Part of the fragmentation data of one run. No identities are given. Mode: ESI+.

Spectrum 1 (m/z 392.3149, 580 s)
392.314,100%
390.074,12%
373.948,12%
357.236,13%
348.992,13%
325.012,14%
308.085,14%
301.218,11%
299.104,12%
290.073,13%
267.068,13%
261.056,14%
257.069,15%
243.988,12%
238.975,18%
225.848,12%
206.156,11%
204.969,12%
188.913,11%
178.000,14%
165.978,25%
149.030,13%

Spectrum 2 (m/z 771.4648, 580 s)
771.458,100%
769.468,10%
769.098,10%
743.278,10%
730.443,9%
727.976,10%
700.106,10%
691.402,11%
673.822,10%
645.931,11%
471.125,11%
465.290,9%
449.162,12%
429.062,10%
428.325,14%
365.132,21%
291.233,10%
178.120,14%
177.157,10%
175.099,11%
155.101,11%
133.088,11%

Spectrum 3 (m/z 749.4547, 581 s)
749.447,100%
747.458,13%
746.969,14%
715.598,8%
705.450,8%
683.424,7%
680.700,7%
630.911,8%
616.839,7%
463.780,7%
429.136,8%
406.821,7%
405.165,7%
395.236,7%
366.142,11%
365.135,7%
343.225,8%
309.186,7%
287.182,7%
178.117,10%
133.079,8%
129.051,7%

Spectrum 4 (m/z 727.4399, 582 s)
727.435,100%
725.449,7%
709.415,5%
698.101,6%
683.907,6%
676.413,4%
655.134,4%
644.016,5%
590.547,4%
400.034,5%
388.280,7%
388.191,4%
377.226,5%
371.159,5%
365.132,8%
344.945,4%
288.171,6%
221.144,8%
177.106,7%
166.090,6%
164.106,5%
117.088,4%

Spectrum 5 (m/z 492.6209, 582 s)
490.954,82%
490.143,73%
470.192,68%
463.288,90%
462.149,76%
436.223,76%
419.181,88%
394.821,68%
381.179,66%
323.182,76%
287.145,87%
240.114,77%
235.792,100%
215.089,71%
210.116,72%
193.102,78%
189.058,76%
173.083,67%
172.149,65%
162.068,65%
137.067,63%
133.084,72%

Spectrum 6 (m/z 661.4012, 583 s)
661.394,100%
658.914,11%
658.664,8%
627.462,7%
617.177,8%
561.103,7%
474.735,7%
380.923,7%
367.145,7%
366.142,10%
365.136,15%
363.916,7%
362.911,27%
352.934,7%
345.241,7%
342.213,16%
341.206,24%
259.147,7%
227.946,7%
221.131,12%
177.112,8%
159.972,7%

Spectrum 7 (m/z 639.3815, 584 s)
639.378,100%
636.439,17%
629.612,13%
605.263,11%
589.663,14%
576.323,11%
554.921,12%
543.137,15%
533.855,10%
531.861,12%
489.892,12%
428.844,11%
365.122,10%
341.206,57%
339.101,15%
317.263,11%
243.149,13%
221.138,12%
177.112,15%
150.135,11%
144.072,12%
116.048,11%

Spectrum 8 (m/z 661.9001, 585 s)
661.896,97%
659.982,31%
658.934,8%
592.372,9%
574.557,8%
529.307,9%
486.304,9%
395.224,9%
380.918,22%
365.139,18%
364.911,33%
363.918,22%
362.913,100%
359.029,9%
357.052,9%
342.206,13%
341.208,21%
247.207,8%
244.162,9%
219.115,8%
135.001,9%
121.064,9%

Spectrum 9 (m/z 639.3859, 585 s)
639.380,100%
637.385,10%
616.586,8%
591.312,7%
576.830,8%
552.883,7%
483.162,7%
441.305,9%
371.178,8%
342.213,15%
341.207,46%
339.948,13%
337.271,7%
337.183,7%
326.215,8%
265.156,7%
247.214,12%
221.138,8%
211.138,7%
177.106,7%
124.083,8%
91.054,8%

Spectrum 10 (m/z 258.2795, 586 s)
258.279,100%
256.301,97%
219.204,18%
214.133,17%
201.028,17%
160.075,14%
135.001,14%
134.013,20%
121.101,19%

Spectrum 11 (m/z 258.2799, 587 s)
258.278,100%
256.299,42%
250.938,11%
244.174,7%
240.263,10%
240.151,8%
236.936,11%
194.096,13%
190.959,8%
176.955,7%
160.988,10%
156.094,11%
153.124,12%
116.987,6%

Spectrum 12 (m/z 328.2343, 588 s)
328.230,100%
326.212,33%
326.166,18%
317.248,20%
314.190,27%
310.309,20%
286.305,23%
279.148,20%
268.886,19%
257.081,26%
252.956,26%
244.068,38%
222.062,24%
219.083,22%
216.935,33%
213.161,24%
193.927,25%
157.100,24%
146.066,22%
137.970,25%
124.991,22%
121.014,18%

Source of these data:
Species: Streptococcus oralis
Instrument: maXis
Preparation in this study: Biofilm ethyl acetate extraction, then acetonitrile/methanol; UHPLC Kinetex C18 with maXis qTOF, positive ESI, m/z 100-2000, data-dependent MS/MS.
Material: biofilm extract
Data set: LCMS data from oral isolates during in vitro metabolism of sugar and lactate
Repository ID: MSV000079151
